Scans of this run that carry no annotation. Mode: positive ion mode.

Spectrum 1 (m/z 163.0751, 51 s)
105.0329;1000
163.0772;976

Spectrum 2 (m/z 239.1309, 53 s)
96.0889;129
105.0314;32
117.0747;77
149.0581;108
150.0471;43
163.0741;1000
179.0683;108
180.0799;122
186.0214;144
203.0522;80
214.9256;82

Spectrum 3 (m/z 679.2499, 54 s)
233.0791;26
243.0562;23
336.7816;20
336.9541;25
337.1052;644
338.0598;44
338.1082;124
365.0081;22
365.1343;1000
366.0447;29
366.1393;236
367.1427;38
389.1042;20
397.0597;23
467.1132;23

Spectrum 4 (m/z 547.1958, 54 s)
233.0788;114
234.0826;30
336.9337;20
336.9939;22
337.1067;1000
338.0628;49
338.1049;151
339.1050;34

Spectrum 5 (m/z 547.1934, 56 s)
195.0122;25
233.0762;145
234.0830;44
247.9365;23
283.0296;24
336.9897;21
337.0137;31
337.1038;1000
337.2693;26
338.1003;91
338.1187;110
339.0758;28
339.1024;48

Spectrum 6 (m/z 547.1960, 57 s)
233.0786;157
234.0792;48
265.1845;23
337.1082;1000
337.3461;25
338.0583;38
338.1094;139
339.1074;41

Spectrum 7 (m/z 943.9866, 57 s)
228.9018;33
337.0791;30
357.8853;44
389.2353;19
414.6583;23
432.9932;67
433.7795;34
433.9449;57
451.9516;53
461.1039;63
495.9243;54
496.7911;39
504.6787;39
515.8849;37
517.9578;53
535.0425;67
543.9190;67
545.9544;143
549.2747;46
566.9282;24
601.9254;30
631.1049;42
657.7581;36
677.8093;69
678.9033;19
733.7023;29
746.2664;63
789.9841;82
882.0073;48
901.9651;23
902.0152;38
925.7581;32
939.6251;32
943.9892;1000

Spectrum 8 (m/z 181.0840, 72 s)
104.9756;184
105.0225;221
125.0508;188
149.1149;195
159.9531;224
159.9722;268
160.9514;110
162.0474;213
175.9800;151
177.9610;136
181.0824;1000

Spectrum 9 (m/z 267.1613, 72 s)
105.0157;459
109.0334;550
169.1280;358
207.0476;349
209.1240;395
226.0843;294
243.0595;266
249.1602;1000
251.1963;303
260.0583;312
263.0282;486
265.2247;495

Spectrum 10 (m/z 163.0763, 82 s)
105.0341;155
106.0388;103
163.0779;1000

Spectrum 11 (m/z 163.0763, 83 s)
105.0320;153
163.0770;1000

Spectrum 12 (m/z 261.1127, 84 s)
101.0560;22
200.0571;56
215.1036;55
238.9061;60
259.1705;37
261.1087;1000

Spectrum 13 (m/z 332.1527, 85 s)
105.0388;203
106.0373;54
149.0625;1000
150.0640;189
151.0582;62
199.1726;39
215.0184;68
235.0744;35
285.0657;35
315.0701;82
315.1269;58
330.0980;44
330.1959;49

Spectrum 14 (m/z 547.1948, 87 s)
95.0121;25
233.0796;158
234.0871;24
337.0343;31
337.1044;1000
338.0504;28
338.1066;183
339.0856;23
339.1134;27

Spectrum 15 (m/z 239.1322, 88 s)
105.0350;282
117.0957;141
163.0770;1000
221.1188;183

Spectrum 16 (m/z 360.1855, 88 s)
105.0357;219
163.0183;62
163.0776;1000
164.0710;143
264.0595;54
343.1633;81

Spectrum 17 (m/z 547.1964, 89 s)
233.0796;128
234.0725;22
243.0978;22
247.9272;26
336.7643;20
337.0101;26
337.1063;1000
338.1096;227
339.0981;40
365.1347;22
503.1103;20

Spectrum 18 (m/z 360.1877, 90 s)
105.0310;200
163.0535;392
163.0766;1000
164.0740;300
248.1751;121
297.1084;70
343.1437;73

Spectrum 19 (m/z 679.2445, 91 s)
234.0919;29
243.1041;24
336.9938;40
337.0400;86
337.1096;626
338.1025;104
338.1919;27
339.0833;23
352.1970;24
365.0617;62
365.1354;1000
366.0456;32
366.1021;76
366.1388;163
367.1251;26
367.1537;34

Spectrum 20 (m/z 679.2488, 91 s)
336.7358;20
337.1059;533
338.1020;39
340.2445;22
365.0479;26
365.1346;1000
366.0797;21
366.1401;214
367.1598;24

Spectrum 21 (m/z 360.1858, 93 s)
105.0346;334
106.0403;119
163.0224;130
163.0755;1000
164.0851;103
164.8057;38
169.1217;69
243.1296;136
291.1748;101
299.9814;75
339.1944;77
343.1469;99

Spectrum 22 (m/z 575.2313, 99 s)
211.9898;24
227.0593;58
233.0588;45
233.0845;159
261.0781;139
261.1140;458
262.1025;44
263.1181;58
321.2214;38
336.8357;54
336.9374;28
336.9720;36
337.1121;1000
337.8929;21
337.9981;53
338.0967;87
339.0575;48
339.0894;100
357.2356;49
365.0081;99
365.0455;42
365.1397;853
365.9576;22
366.0578;41
366.0897;82
366.1439;148
368.1442;53
369.0254;21
378.7426;27
476.3499;37
519.2478;29
542.1671;46
558.2738;38

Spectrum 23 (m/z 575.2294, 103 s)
225.0500;41
233.0686;75
261.0528;47
261.1039;294
262.1078;182
263.0878;43
265.0629;26
267.0473;43
310.0702;42
322.0930;22
336.8707;42
337.0370;67
337.1073;1000
337.1632;20
337.2057;37
338.1048;118
338.6532;20
339.1440;50
359.0054;37
365.1310;877
365.1909;54
366.0211;73
366.1028;185
366.1390;545
367.1270;49
403.9681;40
407.0564;69
531.3120;35
541.1683;41

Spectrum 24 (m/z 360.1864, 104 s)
105.0333;327
149.0630;64
163.0298;55
163.0771;1000
164.0528;36
164.0840;57
165.0831;29
229.0367;55
229.0901;66
229.2009;45
232.9180;53
237.1214;31
282.0859;46
343.1179;47
343.1672;102
344.2206;52

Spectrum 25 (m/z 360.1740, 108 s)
105.0358;168
163.0360;52
163.0772;1000
164.0761;196
165.0834;42
172.9745;52
285.0904;38
297.2464;44
309.1229;43
335.2252;37
337.2000;30
343.1220;39
357.2506;65
358.1935;51

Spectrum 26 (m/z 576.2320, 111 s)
211.0138;35
233.0743;171
261.1124;368
262.1168;145
336.3016;23
336.9979;65
337.0516;143
337.1046;896
337.1735;39
338.1069;181
339.2475;54
340.2248;38
357.1760;48
357.2362;78
365.0443;41
365.1377;1000
365.7949;42
366.0667;44
366.1305;203
366.7460;26
367.0634;39
367.1277;46
367.1565;21
437.0419;32
465.1472;38
514.1505;52
541.1784;31
542.2063;23

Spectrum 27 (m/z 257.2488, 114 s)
105.0303;623
141.0915;855
152.1406;1000
163.0322;899
163.0925;986
163.8118;391
179.0037;478
208.2352;159
220.2088;623
222.9266;261
235.0562;580
235.0885;623
247.0823;333
249.0776;652
250.9539;681
251.9313;696

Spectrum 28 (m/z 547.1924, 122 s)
233.0474;32
233.0758;107
337.1045;1000
338.0984;180
351.1463;24
513.2045;35

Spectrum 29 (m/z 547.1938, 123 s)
233.0768;156
234.0890;38
256.0924;20
337.0172;43
337.1068;1000
337.9987;20
338.0515;21
338.1129;171

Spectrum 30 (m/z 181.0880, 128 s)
181.0868;1000

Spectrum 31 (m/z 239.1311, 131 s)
85.0996;115
105.0394;101
118.0636;65
163.0395;74
163.0760;1000
164.0824;221
185.1315;27
207.0229;65
215.0708;60
223.1003;58
229.0766;36
235.0905;135
239.1303;94

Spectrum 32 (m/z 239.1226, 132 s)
95.0808;105
97.0835;210
117.0833;289
163.0314;138
163.0762;1000
164.0391;154
179.0628;82
179.1801;144
231.1087;148
239.1261;538

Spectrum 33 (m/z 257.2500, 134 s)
105.0254;458
117.0872;1000
125.0825;646
163.0616;594
175.1484;854
181.0702;531
221.0802;438
225.0694;656
231.0458;438
239.1311;760
239.1982;521
247.0864;427
249.0971;500

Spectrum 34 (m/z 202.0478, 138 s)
139.1150;166
179.0016;199
202.0462;1000

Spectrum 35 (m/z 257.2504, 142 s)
125.0873;846
163.0741;1000
179.1162;443
188.9033;320
205.0254;505
235.0988;681
241.1478;454
247.0954;567

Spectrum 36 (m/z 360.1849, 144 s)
105.0070;53
105.0288;114
133.8823;53
145.0201;81
163.0757;1000
164.0742;239
179.0601;64
261.0360;52
264.0547;76
311.0706;78
313.1958;70
316.1007;30
320.2683;41
342.7885;56

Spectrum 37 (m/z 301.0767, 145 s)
163.0724;131
231.0291;175
239.2308;153
241.0037;89
258.2369;96
301.0733;1000

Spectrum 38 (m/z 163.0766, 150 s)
105.0276;334
106.0157;127
123.0308;95
163.0791;1000

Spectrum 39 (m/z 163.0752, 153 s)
105.0354;1000
107.0719;522

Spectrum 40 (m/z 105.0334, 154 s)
95.0461;154
105.0313;1000

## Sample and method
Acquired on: maXis
Study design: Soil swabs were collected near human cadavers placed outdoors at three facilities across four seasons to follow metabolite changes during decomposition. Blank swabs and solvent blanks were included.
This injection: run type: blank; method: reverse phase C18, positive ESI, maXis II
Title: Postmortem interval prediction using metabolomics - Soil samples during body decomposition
